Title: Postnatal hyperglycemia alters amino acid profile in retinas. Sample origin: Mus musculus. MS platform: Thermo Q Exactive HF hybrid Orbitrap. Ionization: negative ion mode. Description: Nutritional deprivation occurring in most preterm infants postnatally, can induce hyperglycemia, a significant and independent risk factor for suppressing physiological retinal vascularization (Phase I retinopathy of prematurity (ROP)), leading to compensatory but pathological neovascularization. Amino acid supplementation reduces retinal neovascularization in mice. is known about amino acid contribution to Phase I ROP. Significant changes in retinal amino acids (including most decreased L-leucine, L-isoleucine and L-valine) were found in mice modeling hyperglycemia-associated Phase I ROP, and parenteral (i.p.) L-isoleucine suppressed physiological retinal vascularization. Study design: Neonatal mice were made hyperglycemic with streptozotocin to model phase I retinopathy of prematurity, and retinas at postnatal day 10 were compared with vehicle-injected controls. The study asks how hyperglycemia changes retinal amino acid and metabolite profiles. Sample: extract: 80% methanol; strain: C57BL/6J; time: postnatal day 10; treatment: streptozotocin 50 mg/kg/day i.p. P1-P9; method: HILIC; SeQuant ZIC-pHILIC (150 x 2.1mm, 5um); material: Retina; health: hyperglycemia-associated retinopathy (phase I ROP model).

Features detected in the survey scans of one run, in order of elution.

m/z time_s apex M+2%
263.0922 180 3.3e4 -
226.9939 180 2.8e4 -
138.0185 180 2.4e4 -
528.2947 180 2.3e4 -
123.0300 180 2.0e4 -
452.2781 181 1.0e5 -
185.1173 181 6.3e4 -
353.2330 181 2.5e4 -
156.0589 181 2.4e4 -
178.0659 181 2.3e4 -
99.0440 181 2.3e4 -
215.1281 181 2.2e4 -
284.1292 181 2.2e4 -
71.0126 183 3.3e4 -
206.1178 183 2.7e4 -
227.0704 183 1.9e4 -
141.0910 184 7.3e4 -
321.1917 185 3.7e4 -
170.9844 185 2.9e4 -
506.2363 185 1.8e4 -
173.0744 185 1.8e4 -
179.0703 187 4.4e4 -
237.1126 187 3.8e4 -
207.1018 187 3.8e4 -
400.1907 187 2.3e4 -
93.0334 188 1.4e5 -
225.0069 188 5.4e4 -
225.1125 188 3.0e4 -
79.0290 188 1.7e4 -
178.0863 190 1.2e5 -
194.9877 190 1.1e5 -
159.0835 190 4.8e4 -
188.0741 190 2.7e4 -
222.1128 190 2.6e4 -
249.0764 190 2.0e4 -
227.0707 191 4.3e4 -
313.1191 191 3.0e4 -
279.0331 191 2.6e4 -
246.1130 191 2.3e4 -
145.0858 192 1.8e5 -
188.0377 192 1.1e5 -
260.0957 192 2.1e4 -
182.0925 192 2.1e4 -
171.1016 194 1.6e5 -
301.1206 194 1.4e5 -
228.1598 194 6.5e4 -
369.2279 194 3.4e4 -
221.1539 194 3.3e4 -
143.0491 194 2.8e4 -
530.2795 195 1.5e5 -
159.0586 195 1.1e5 -
917.4807 195 1.1e5 -
183.1017 195 8.0e4 -
175.0964 195 5.7e4 -
187.1329 195 5.4e4 -
202.1075 197 1.3e5 -
249.1240 197 1.3e5 -
212.0933 197 9.1e4 -
216.0691 197 7.1e4 -
112.6547 199 1.3e5 -
176.9892 199 1.2e5 -
155.0703 199 1.2e5 -
178.0224 199 6.8e4 -
283.1184 199 6.6e4 -
187.0008 199 6.2e4 -
113.3147 200 1.5e5 -
279.3455 200 8.6e4 -
157.1322 200 6.5e4 -
100.5641 200 6.3e4 -
78.2938 200 5.8e4 -
199.0061 200 4.5e4 -
222.8438 202 1.2e5 -
157.1310 202 9.5e4 -
112.6532 202 9.4e4 -
628.5170 202 9.2e4 -
186.9988 202 8.2e4 -
107.9331 202 8.1e4 -
133.8872 202 6.0e4 -
112.6521 203 1.4e5 -
113.3172 203 1.4e5 -
905.0617 203 1.2e5 -
461.7712 203 1.1e5 -
226.2681 203 7.5e4 -
353.5427 203 7.2e4 -
256.2359 203 4.4e4 -
222.8417 205 1.7e5 -
144.9743 205 1.4e5 -
113.3164 205 1.2e5 -
122.9663 205 9.9e4 -
226.2709 205 7.5e4 -
175.0268 205 5.9e4 -
88.3864 205 5.3e4 -
69.8361 205 4.8e4 -
213.9630 206 1.6e5 -
188.9384 206 1.4e5 -
135.0439 206 1.2e5 -
172.9904 206 8.4e4 -
461.7746 206 7.2e4 -
78.2942 206 3.5e4 -
162.9590 209 1.4e5 -
